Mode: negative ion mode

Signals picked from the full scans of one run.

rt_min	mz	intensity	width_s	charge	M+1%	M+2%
3.63	1133.307	3.0e1	4	-	-	-
3.63	115.919	8.1e0	5	-	-	-
3.63	830.315	7.1e0	7	-	-	-
3.64	134.866	5.1e0	5	-	-	-
3.64	753.223	1.6e1	4	-	-	-
3.64	183.015	1.3e1	10	-	-	-
3.64	845.306	1.0e1	5	-	-	-
3.65	813.307	1.3e1	4	-	-	-
3.66	1154.300	1.3e1	4	-	-	-
3.66	117.929	7.1e0	3	-	-	-
3.66	101.944	4.1e0	6	-	-	-
3.66	815.324	4.1e0	4	-	-	-
3.67	541.032	2.3e1	4	-	-	-
3.67	611.148	1.6e1	4	-	-	-
3.68	277.068	8.1e0	5	-	-	-
3.68	407.129	4.1e0	3	-	-	-
3.70	137.010	5.0e1	40	-	-	-
3.70	484.032	2.1e1	2	-	-	-
3.70	582.177	1.5e1	3	-	-	-
3.70	206.973	1.2e1	6	-	-	-
3.70	369.097	7.1e0	3	-	-	-
3.70	121.029	7.1e0	7	-	-	-
3.71	115.922	1.6e1	2	-	-	-
3.71	162.896	7.1e0	5	-	-	-
3.72	146.940	9.8e0	6	-	-	-
3.72	145.928	6.0e0	4	-	-	-
3.73	451.046	2.1e1	5	-	-	-
3.73	172.098	2.1e1	3	-	-	-
3.73	683.270	1.3e1	2	-	-	-
3.74	492.106	5.1e1	4	-	-	-
3.74	841.149	2.8e1	3	-	-	-
3.74	1154.290	1.9e1	6	-	-	-
3.74	733.269	1.7e1	5	-	-	-
3.75	802.195	4.5e1	3	-	-	-
3.75	386.112	3.3e1	4	-	-	-
3.75	555.045	3.1e1	3	-	-	-
3.75	857.139	3.1e1	2	-	-	-
3.75	775.185	2.7e1	3	-	-	-
3.75	807.208	2.6e1	2	-	-	-
3.75	604.083	2.1e1	5	-	-	-
3.75	803.209	1.6e1	4	-	-	-
3.75	823.177	9.7e0	3	-	-	-
3.75	1187.267	7.9e0	5	-	-	-
3.75	1153.307	2.6e1	10	-	-	-
3.76	359.004	3.4e1	4	-	-	-
3.76	247.065	3.4e1	4	-	-	-
3.76	734.273	9.2e0	6	-	-	-
3.77	355.101	3.0e1	3	-	-	-
3.77	113.024	1.8e1	3	-	-	-
3.79	209.045	3.5e1	3	-	-	-
3.80	355.109	2.1e1	8	-	-	-
3.80	134.990	1.2e1	4	-	-	-
3.80	537.196	1.2e1	3	-	-	-
3.80	134.865	5.1e0	6	-	-	-
3.81	466.081	4.6e1	3	-	-	-
3.81	451.066	2.3e1	4	-	-	-
3.82	455.098	3.3e1	7	-	-	-
3.83	447.056	5.4e1	6	-	-	-
3.83	526.044	5.1e1	4	-	-	-
3.83	990.226	3.0e1	4	-	-	-
3.83	441.045	1.1e1	3	-	-	-
3.84	529.035	4.5e1	4	-	-	-
3.84	855.179	4.4e1	3	-	-	-
3.84	807.207	3.9e1	4	-	-	-
3.84	277.074	3.6e1	5	-	-	-
3.84	423.088	3.0e1	2	-	-	-
3.84	970.074	2.7e1	4	-	-	-
3.84	503.050	2.6e1	3	-	-	-
3.84	149.031	9.8e0	4	-	-	-
3.85	225.066	5.3e1	2	-	-	-
3.85	417.109	3.0e1	3	-	-	-
3.85	1310.198	2.8e1	3	-	-	-
3.85	535.040	2.7e1	5	-	-	-
3.85	867.177	2.6e1	4	-	-	-
3.85	991.214	2.5e1	4	-	-	-
3.85	897.103	1.6e1	5	-	-	-
3.86	866.141	2.7e1	4	-	-	-
3.86	520.997	2.4e1	4	-	-	-
3.86	553.175	3.0e1	4	-	-	-
3.86	843.242	2.7e1	5	-	-	-
3.87	629.969	2.7e1	7	-	-	-
3.87	115.920	1.0e1	10	-	-	-
3.88	582.176	2.4e1	3	-	-	-
3.89	521.187	4.1e1	3	-	-	-
3.90	725.178	3.0e1	4	-	-	-
3.91	609.167	3.6e1	4	-	-	-
3.92	1233.289	4.1e1	3	-	-	-
3.92	498.080	2.2e1	3	-	-	-
3.92	403.123	1.8e1	4	-	-	-
3.92	102.953	1.4e1	5	-	-	-
3.92	1011.061	4.1e1	3	-	-	-
3.92	884.141	2.4e1	3	-	-	-
3.92	358.026	2.2e1	7	-	-	-
3.93	547.032	3.5e1	4	-	-	-
3.93	652.126	3.4e1	3	-	-	-
3.93	636.124	2.8e1	3	-	-	-
3.93	311.932	2.2e1	3	-	-	-
3.93	695.126	1.6e1	3	-	-	-
3.93	758.213	7.0e0	3	-	-	-
3.94	661.112	2.8e1	5	-	-	-
